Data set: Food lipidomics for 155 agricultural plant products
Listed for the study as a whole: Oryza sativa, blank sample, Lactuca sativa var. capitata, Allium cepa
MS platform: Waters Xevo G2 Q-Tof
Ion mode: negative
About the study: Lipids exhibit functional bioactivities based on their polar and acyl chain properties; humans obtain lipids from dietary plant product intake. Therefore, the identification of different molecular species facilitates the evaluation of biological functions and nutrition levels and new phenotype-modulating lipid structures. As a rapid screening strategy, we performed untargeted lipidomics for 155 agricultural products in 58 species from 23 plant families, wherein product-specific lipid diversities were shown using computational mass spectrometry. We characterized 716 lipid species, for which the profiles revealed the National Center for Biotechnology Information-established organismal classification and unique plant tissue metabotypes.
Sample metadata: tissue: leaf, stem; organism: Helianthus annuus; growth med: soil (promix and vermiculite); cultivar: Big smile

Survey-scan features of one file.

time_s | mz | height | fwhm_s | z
462 | 756.4440 | 1.6e2 | 2 | -
463 | 1443.9484 | 2.7e2 | 2 | -
463 | 870.5983 | 2.5e2 | 2 | -
463 | 1115.8567 | 5.4e2 | 3 | 1
463 | 324.7087 | 1.6e2 | 2 | -
463 | 970.7808 | 2.8e2 | 2 | -
463 | 1447.9390 | 1.8e2 | 2 | -
463 | 106.0420 | 1.9e2 | 3 | -
464 | 197.8091 | 5.0e2 | 2 | -
464 | 1103.8697 | 3.4e2 | 5 | -
464 | 159.9793 | 2.7e2 | 2 | -
464 | 670.4630 | 2.2e2 | 1 | -
464 | 174.9587 | 1.7e2 | 2 | -
464 | 691.4459 | 2.7e2 | 2 | -
464 | 1449.9757 | 2.0e2 | 3 | -
465 | 957.7740 | 6.9e2 | 4 | -
465 | 959.7834 | 2.5e2 | 2 | -
465 | 1447.9438 | 2.1e2 | 2 | -
465 | 939.5379 | 4.2e2 | 3 | -
465 | 698.4833 | 2.6e2 | 2 | -
465 | 144.9215 | 1.7e2 | 3 | -
465 | 672.4691 | 5.6e2 | 1 | -
465 | 106.0347 | 2.1e2 | 2 | -
465 | 791.4162 | 2.0e2 | 1 | -
465 | 692.4421 | 1.6e2 | 2 | -
465 | 769.4495 | 1.6e2 | 2 | -
466 | 1104.8647 | 2.1e2 | 3 | -
466 | 563.5648 | 1.7e2 | 4 | -
466 | 938.5441 | 3.7e2 | 2 | -
466 | 958.7712 | 4.9e2 | 5 | -
467 | 958.7884 | 3.5e2 | 4 | -
467 | 320.7159 | 2.1e2 | 3 | -
468 | 136.0471 | 2.7e2 | 1 | -
468 | 670.4484 | 3.8e2 | 4 | -
468 | 1445.9516 | 2.6e2 | 2 | -
468 | 952.4912 | 1.9e2 | 2 | -
468 | 672.4697 | 6.0e2 | 2 | -
468 | 951.5111 | 2.2e2 | 2 | -
468 | 187.9393 | 2.2e2 | 3 | -
468 | 937.5314 | 6.4e2 | 2 | -
468 | 698.4862 | 2.6e2 | 2 | -
469 | 1447.9522 | 2.9e2 | 1 | -
469 | 561.5585 | 3.9e2 | 2 | -
469 | 769.4210 | 3.0e2 | 4 | -
469 | 802.5584 | 1.6e2 | 2 | -
469 | 195.8094 | 3.6e2 | 1 | -
469 | 137.0090 | 2.7e2 | 2 | -
469 | 732.4396 | 2.4e2 | 2 | -
469 | 320.7201 | 1.7e2 | 3 | -
470 | 750.6272 | 7.6e2 | 3 | -
470 | 697.4751 | 5.4e2 | 5 | -
470 | 159.9720 | 2.0e2 | 3 | -
470 | 970.7931 | 3.1e2 | 1 | -
470 | 226.8932 | 1.8e2 | 2 | -
470 | 121.0371 | 2.1e2 | 4 | -
470 | 158.9698 | 7.0e2 | 2 | -
471 | 672.4780 | 6.0e2 | 3 | -
471 | 969.7622 | 3.9e2 | 2 | -
471 | 691.4347 | 3.5e2 | 4 | -
471 | 791.3961 | 2.1e2 | 3 | -
471 | 938.5356 | 3.2e2 | 4 | -
471 | 142.8831 | 2.7e2 | 4 | -
471 | 791.4104 | 1.8e2 | 5 | -
471 | 969.7783 | 4.6e2 | 5 | -
471 | 871.6233 | 2.6e2 | 3 | -
472 | 870.6069 | 3.0e2 | 3 | -
472 | 952.5087 | 2.2e2 | 2 | -
472 | 101.9340 | 1.9e2 | 2 | -
472 | 546.4934 | 1.9e2 | 3 | -
472 | 970.7711 | 5.1e2 | 3 | -
472 | 142.8800 | 2.7e2 | 3 | -
472 | 692.4290 | 2.0e2 | 3 | -
472 | 673.4794 | 4.6e2 | 1 | -
472 | 951.5119 | 3.2e2 | 1 | -
473 | 1445.9086 | 2.3e2 | 2 | -
473 | 937.5335 | 3.6e2 | 4 | -
473 | 123.0568 | 2.1e2 | 4 | -
473 | 694.4587 | 5.7e2 | 6 | -
473 | 485.2728 | 2.9e2 | 2 | -
474 | 769.4250 | 2.8e2 | 2 | -
474 | 159.9750 | 2.3e2 | 1 | -
474 | 756.4570 | 2.3e2 | 3 | -
474 | 545.4898 | 2.7e2 | 1 | -
474 | 868.6136 | 2.3e2 | 4 | -
474 | 142.8827 | 2.1e2 | 2 | -
474 | 969.7873 | 2.0e2 | 1 | -
474 | 158.9741 | 7.3e2 | 7 | -
474 | 197.8083 | 2.1e2 | 3 | -
475 | 670.4527 | 3.7e2 | 2 | -
475 | 1445.9779 | 3.4e2 | 2 | -
475 | 699.4963 | 1.9e2 | 1 | -
475 | 101.9313 | 1.6e2 | 1 | -
475 | 952.5022 | 2.3e2 | 3 | -
475 | 1119.8945 | 5.4e2 | 2 | -
475 | 136.0534 | 1.8e2 | 1 | -
476 | 791.4145 | 1.8e2 | 5 | -
476 | 696.4742 | 4.9e2 | 3 | -
476 | 123.0551 | 3.5e2 | 2 | -
476 | 691.4390 | 2.8e2 | 2 | -
476 | 139.0063 | 4.6e2 | 1 | -
476 | 793.4224 | 2.4e2 | 4 | -
476 | 698.4875 | 1.8e2 | 3 | -
477 | 231.9296 | 1.8e2 | 5 | -
477 | 199.8037 | 1.7e2 | 2 | -
477 | 144.8835 | 2.9e2 | 3 | -
477 | 545.4921 | 2.5e2 | 1 | -
477 | 120.0533 | 2.1e2 | 2 | -
477 | 182.8368 | 1.8e2 | 1 | -
477 | 792.4277 | 2.6e2 | 2 | -
477 | 963.7745 | 1.7e2 | 2 | -
477 | 961.7619 | 5.8e2 | 2 | -
477 | 870.6219 | 3.8e2 | 10 | -
477 | 729.4298 | 1.9e2 | 1 | -
477 | 1448.9791 | 1.6e2 | 2 | -
478 | 121.0384 | 2.7e2 | 2 | -
478 | 125.0374 | 2.5e2 | 2 | -
478 | 962.7626 | 6.3e2 | 2 | 1
478 | 937.5316 | 2.6e2 | 4 | 1
478 | 142.8811 | 3.3e2 | 2 | -
479 | 973.8135 | 6.0e2 | 2 | -
479 | 988.7878 | 5.0e2 | 2 | -
479 | 1447.9562 | 2.1e2 | 4 | -
479 | 961.7730 | 4.6e2 | 2 | -
479 | 575.5736 | 1.7e2 | 3 | -
480 | 197.8052 | 2.8e2 | 2 | -
480 | 320.7149 | 2.7e2 | 3 | -
480 | 187.9392 | 1.6e2 | 3 | -
480 | 575.5825 | 3.0e2 | 4 | -
480 | 134.0345 | 2.4e2 | 4 | -
480 | 981.6126 | 1.7e2 | 2 | -
480 | 963.7731 | 3.2e2 | 1 | -
480 | 699.4780 | 2.5e2 | 3 | -
480 | 1117.8725 | 4.8e2 | 1 | -
480 | 748.6135 | 2.3e2 | 3 | -
480 | 871.6231 | 2.3e2 | 5 | -
480 | 199.8085 | 2.0e2 | 1 | -
481 | 144.8806 | 3.4e2 | 3 | -
481 | 699.4928 | 2.2e2 | 2 | -
481 | 322.7130 | 2.2e2 | 3 | -
481 | 485.2820 | 1.8e2 | 2 | -
481 | 791.4230 | 1.7e2 | 1 | -
481 | 842.5917 | 2.2e2 | 1 | -
482 | 769.4331 | 2.6e2 | 4 | -
482 | 159.9735 | 2.2e2 | 1 | -
482 | 734.4843 | 1.9e2 | 1 | -
482 | 729.4290 | 1.7e2 | 2 | -
482 | 195.8080 | 1.7e2 | 4 | -
482 | 951.5214 | 1.6e2 | 1 | -
483 | 1445.9463 | 1.8e2 | 3 | -
483 | 124.0512 | 1.7e2 | 2 | -
483 | 322.7183 | 1.7e2 | 2 | -
483 | 870.6091 | 1.6e2 | 2 | -
483 | 758.4560 | 2.2e2 | 2 | -
483 | 937.5216 | 3.7e2 | 4 | -
483 | 769.4131 | 2.3e2 | 2 | -
483 | 698.4593 | 2.0e2 | 2 | -
483 | 130.0434 | 1.8e2 | 1 | -
484 | 871.6335 | 2.3e2 | 3 | -
484 | 137.0067 | 1.9e2 | 3 | -
484 | 769.4404 | 3.2e2 | 1 | -
484 | 697.4720 | 7.0e2 | 3 | 1
484 | 670.4448 | 6.0e2 | 3 | -
484 | 142.8784 | 2.7e2 | 2 | -
485 | 320.7186 | 1.6e2 | 3 | -
485 | 732.4361 | 1.6e2 | 1 | -
485 | 197.8064 | 4.0e2 | 1 | -
485 | 756.4436 | 2.9e2 | 2 | -
485 | 485.2819 | 1.7e2 | 2 | -
485 | 106.0371 | 2.5e2 | 2 | -
485 | 195.8111 | 2.4e2 | 2 | -
485 | 187.9401 | 1.9e2 | 3 | -
485 | 734.4635 | 1.8e2 | 2 | -
486 | 322.7139 | 2.4e2 | 1 | -
486 | 971.7624 | 1.8e2 | 1 | -
486 | 698.4765 | 2.6e2 | 3 | -
486 | 201.9575 | 1.6e2 | 3 | -
486 | 109.0422 | 5.7e2 | 2 | -
486 | 691.4285 | 3.8e2 | 2 | -
486 | 951.5197 | 2.0e2 | 2 | -
487 | 696.4711 | 5.2e2 | 2 | -
487 | 144.8795 | 3.2e2 | 4 | -
487 | 673.4751 | 4.4e2 | 3 | -
487 | 123.0559 | 3.8e2 | 1 | -
487 | 576.5815 | 4.9e2 | 2 | -
487 | 320.7153 | 2.6e2 | 3 | -
487 | 793.4320 | 2.0e2 | 2 | -
487 | 692.4456 | 1.8e2 | 2 | -
487 | 871.6428 | 1.7e2 | 1 | -
487 | 142.8784 | 1.6e2 | 4 | -
488 | 575.5791 | 7.3e2 | 4 | -
488 | 159.9742 | 2.3e2 | 1 | -
488 | 870.6127 | 3.2e2 | 1 | -
488 | 791.4161 | 3.0e2 | 2 | -
488 | 136.0492 | 1.9e2 | 2 | -
489 | 197.8056 | 2.9e2 | 3 | -
489 | 985.7954 | 2.8e2 | 3 | -
489 | 148.0497 | 2.7e2 | 6 | -
489 | 195.8108 | 2.7e2 | 2 | -
489 | 197.8092 | 2.2e2 | 3 | -
489 | 123.0532 | 1.9e2 | 2 | -
489 | 159.9782 | 1.7e2 | 2 | -
489 | 121.0324 | 3.8e2 | 2 | -
489 | 951.5060 | 2.6e2 | 2 | -
489 | 144.8849 | 1.7e2 | 2 | -
489 | 157.9309 | 1.6e2 | 3 | -
489 | 938.5230 | 2.3e2 | 2 | -
489 | 939.5545 | 2.0e2 | 1 | -
490 | 575.5718 | 4.1e2 | 1 | -
490 | 322.7150 | 3.0e2 | 2 | -
490 | 938.5448 | 1.8e2 | 1 | -
490 | 134.8923 | 1.6e2 | 2 | -
491 | 139.0474 | 1.6e2 | 2 | -
491 | 791.4130 | 2.9e2 | 2 | -
491 | 187.9378 | 2.5e2 | 2 | -
491 | 124.0530 | 2.6e2 | 3 | -
491 | 756.4331 | 2.5e2 | 3 | -
491 | 758.4453 | 2.3e2 | 2 | -
491 | 137.0339 | 2.5e2 | 2 | -
492 | 755.4119 | 2.2e2 | 1 | -
492 | 138.0192 | 2.1e2 | 3 | -
492 | 692.4430 | 1.8e2 | 3 | -
492 | 696.4667 | 7.2e2 | 3 | -
492 | 698.4742 | 2.6e2 | 3 | -
492 | 791.4307 | 1.6e2 | 4 | -
493 | 937.5354 | 3.4e2 | 3 | -
493 | 699.4947 | 2.1e2 | 2 | -
493 | 591.6069 | 2.7e2 | 2 | -
493 | 148.0538 | 2.4e2 | 1 | -
493 | 139.0070 | 2.2e2 | 2 | -
493 | 130.0442 | 1.7e2 | 2 | -
493 | 952.5069 | 1.6e2 | 1 | -
493 | 985.7929 | 4.1e2 | 1 | -
493 | 791.4198 | 1.7e2 | 3 | -
494 | 870.6335 | 3.6e2 | 4 | -
494 | 197.8093 | 2.2e2 | 2 | -
494 | 106.0369 | 1.9e2 | 1 | -
494 | 697.4775 | 7.1e2 | 5 | -
494 | 696.4704 | 6.5e2 | 13 | -
494 | 669.4560 | 7.2e2 | 2 | -
494 | 694.4535 | 5.5e2 | 2 | -
494 | 195.8111 | 3.2e2 | 3 | -
496 | 127.0488 | 2.7e2 | 1 | -
496 | 231.9295 | 3.2e2 | 3 | -
496 | 769.4294 | 2.6e2 | 3 | -
496 | 148.0473 | 2.1e2 | 2 | -
496 | 937.5156 | 1.9e2 | 4 | -
496 | 199.8086 | 2.2e2 | 3 | -
496 | 870.6067 | 2.1e2 | 4 | -
497 | 123.0566 | 2.7e2 | 16 | -
497 | 201.9500 | 1.6e2 | 3 | -
497 | 322.7155 | 2.1e2 | 4 | -
497 | 127.0442 | 1.9e2 | 2 | -
498 | 187.9397 | 3.2e2 | 1 | -
498 | 754.4285 | 1.6e2 | 1 | -
498 | 245.9437 | 1.6e2 | 1 | -
499 | 692.4333 | 1.6e2 | 3 | -
499 | 670.4507 | 2.4e2 | 2 | -
499 | 563.5794 | 2.1e2 | 2 | -
500 | 697.4750 | 5.7e2 | 7 | -
500 | 673.4750 | 4.3e2 | 5 | -
500 | 320.7164 | 3.0e2 | 2 | -
500 | 199.8016 | 2.4e2 | 2 | -
500 | 101.9328 | 2.4e2 | 2 | -
500 | 729.4294 | 1.7e2 | 1 | -
500 | 694.4557 | 4.6e2 | 3 | -
501 | 758.4620 | 4.0e2 | 2 | -
501 | 691.4383 | 2.9e2 | 6 | -
501 | 938.5384 | 3.1e2 | 3 | -
501 | 485.2772 | 2.5e2 | 1 | -
501 | 130.0401 | 2.5e2 | 2 | -
501 | 793.4118 | 1.8e2 | 3 | -
501 | 769.4525 | 3.8e2 | 1 | -
501 | 144.8774 | 3.2e2 | 2 | -
501 | 219.8457 | 1.7e2 | 4 | -
501 | 430.6170 | 1.6e2 | 2 | -
502 | 134.0347 | 2.5e2 | 2 | -
502 | 756.4474 | 2.2e2 | 3 | -
502 | 180.8371 | 5.8e2 | 2 | -
503 | 939.5426 | 1.9e2 | 4 | -
503 | 691.4283 | 1.7e2 | 2 | -
503 | 106.0401 | 2.8e2 | 1 | -
503 | 182.8361 | 1.9e2 | 2 | -
503 | 197.8068 | 2.7e2 | 2 | -
503 | 769.4328 | 1.6e2 | 1 | -
504 | 195.8111 | 2.9e2 | 2 | -
504 | 199.8018 | 2.2e2 | 2 | -
504 | 697.4827 | 6.9e2 | 3 | -
504 | 699.4860 | 2.1e2 | 2 | 1
504 | 112.9989 | 1.7e2 | 1 | -
504 | 673.4676 | 5.2e2 | 1 | -
505 | 144.8795 | 3.7e2 | 2 | -
505 | 670.4526 | 2.2e2 | 6 | -
505 | 952.5253 | 1.8e2 | 3 | -
505 | 1011.7778 | 1.8e2 | 2 | -
505 | 694.4597 | 4.6e2 | 2 | -
505 | 201.9579 | 1.9e2 | 2 | -
505 | 1038.8231 | 1.7e2 | 2 | -
505 | 322.7188 | 2.9e2 | 4 | -
505 | 999.8231 | 2.7e2 | 2 | -
505 | 124.0536 | 2.0e2 | 3 | -
505 | 870.6189 | 2.0e2 | 2 | -
506 | 672.4767 | 6.3e2 | 2 | -
506 | 756.4480 | 3.3e2 | 2 | -
506 | 142.8796 | 2.4e2 | 2 | -
506 | 937.5306 | 2.4e2 | 3 | -
507 | 731.4225 | 2.4e2 | 2 | -
507 | 320.7100 | 3.9e2 | 1 | -
507 | 123.0572 | 2.3e2 | 3 | -
507 | 870.6355 | 2.5e2 | 1 | -
507 | 430.6325 | 1.6e2 | 2 | -
508 | 124.0499 | 1.6e2 | 3 | -
508 | 144.8785 | 2.3e2 | 1 | -
508 | 758.4627 | 1.7e2 | 3 | -
508 | 699.4948 | 6.4e2 | 2 | -
508 | 739.4614 | 3.9e2 | 2 | -
508 | 673.4808 | 3.4e2 | 2 | -
508 | 756.4344 | 4.9e2 | 2 | -
509 | 696.4624 | 4.0e2 | 1 | -
509 | 142.8834 | 2.0e2 | 1 | -
509 | 815.4137 | 2.1e2 | 3 | -
509 | 870.6211 | 2.7e2 | 2 | -
509 | 697.4728 | 6.1e2 | 3 | -
509 | 226.8974 | 2.4e2 | 1 | -
509 | 187.9446 | 1.6e2 | 1 | -
510 | 694.4570 | 5.8e2 | 3 | -
510 | 148.0507 | 3.2e2 | 2 | -
510 | 696.4755 | 7.2e2 | 3 | -
510 | 320.7150 | 3.8e2 | 2 | -
510 | 670.4450 | 3.4e2 | 2 | -
510 | 124.0489 | 2.9e2 | 1 | -
511 | 673.4669 | 3.6e2 | 2 | -
511 | 144.8832 | 3.1e2 | 2 | -
511 | 324.7129 | 2.1e2 | 3 | -
511 | 672.4661 | 7.4e2 | 5 | -
511 | 870.6092 | 4.1e2 | 1 | -
511 | 769.4050 | 1.7e2 | 1 | -
511 | 129.9354 | 1.6e2 | 1 | -
512 | 697.4837 | 7.7e2 | 4 | -
512 | 699.5038 | 4.0e2 | 1 | -
512 | 698.4766 | 3.2e2 | 1 | -
512 | 122.0347 | 1.7e2 | 2 | -
512 | 106.0384 | 2.4e2 | 2 | -
513 | 694.4451 | 5.3e2 | 3 | -
513 | 180.8356 | 4.8e2 | 2 | -
514 | 322.7161 | 2.7e2 | 2 | -
514 | 125.0350 | 1.9e2 | 1 | -
514 | 201.9543 | 1.8e2 | 3 | -
514 | 142.8835 | 2.2e2 | 1 | -
514 | 669.4553 | 7.4e2 | 6 | -
514 | 694.4619 | 3.4e2 | 2 | -
514 | 691.4365 | 3.3e2 | 6 | -
514 | 124.0504 | 2.1e2 | 3 | -
515 | 791.4195 | 2.9e2 | 6 | -
515 | 195.8134 | 2.1e2 | 3 | -
515 | 938.5233 | 2.0e2 | 4 | -
515 | 696.4675 | 6.7e2 | 11 | -
515 | 106.0410 | 1.8e2 | 3 | -
515 | 938.5404 | 3.9e2 | 1 | -
515 | 123.0496 | 1.8e2 | 2 | -
515 | 670.4464 | 4.0e2 | 2 | -
516 | 699.4905 | 3.2e2 | 1 | -
516 | 937.5132 | 2.6e2 | 3 | -
516 | 739.4496 | 1.9e2 | 3 | -
516 | 322.7113 | 2.9e2 | 2 | -
516 | 169.8759 | 2.8e2 | 1 | -
516 | 697.4797 | 6.4e2 | 7 | -
517 | 180.8389 | 7.0e2 | 15 | -
517 | 604.6054 | 5.3e2 | 1 | -
517 | 952.5266 | 2.5e2 | 3 | -
517 | 729.4293 | 1.9e2 | 2 | -
517 | 219.8478 | 2.4e2 | 2 | -
517 | 485.2844 | 2.3e2 | 2 | -
517 | 758.4614 | 1.7e2 | 3 | -
518 | 197.8041 | 2.7e2 | 4 | -
518 | 138.0156 | 2.6e2 | 1 | -
518 | 937.5505 | 2.1e2 | 2 | -
519 | 951.5209 | 2.7e2 | 1 | -
519 | 137.0059 | 1.7e2 | 2 | -
519 | 603.6080 | 5.2e2 | 3 | -
519 | 691.4308 | 3.6e2 | 3 | -
519 | 756.4424 | 2.4e2 | 2 | -
519 | 793.4246 | 2.3e2 | 4 | -
519 | 187.9434 | 1.9e2 | 2 | -
520 | 692.4341 | 3.7e2 | 2 | -
520 | 136.0516 | 1.7e2 | 4 | -
521 | 700.5112 | 1.9e2 | 2 | -
522 | 670.4599 | 3.1e2 | 4 | -
522 | 815.4225 | 2.0e2 | 2 | -
522 | 939.5275 | 2.3e2 | 2 | -
522 | 127.0515 | 1.8e2 | 2 | -
522 | 169.8760 | 2.0e2 | 3 | -
522 | 673.4750 | 4.3e2 | 9 | -
522 | 698.4814 | 2.7e2 | 5 | -
522 | 734.4661 | 1.8e2 | 2 | -
523 | 938.5373 | 3.8e2 | 4 | -
523 | 123.0568 | 3.2e2 | 2 | -
523 | 195.8069 | 2.3e2 | 1 | -
523 | 758.4666 | 2.0e2 | 2 | -
523 | 219.8423 | 2.0e2 | 2 | -
523 | 146.8742 | 1.8e2 | 3 | -
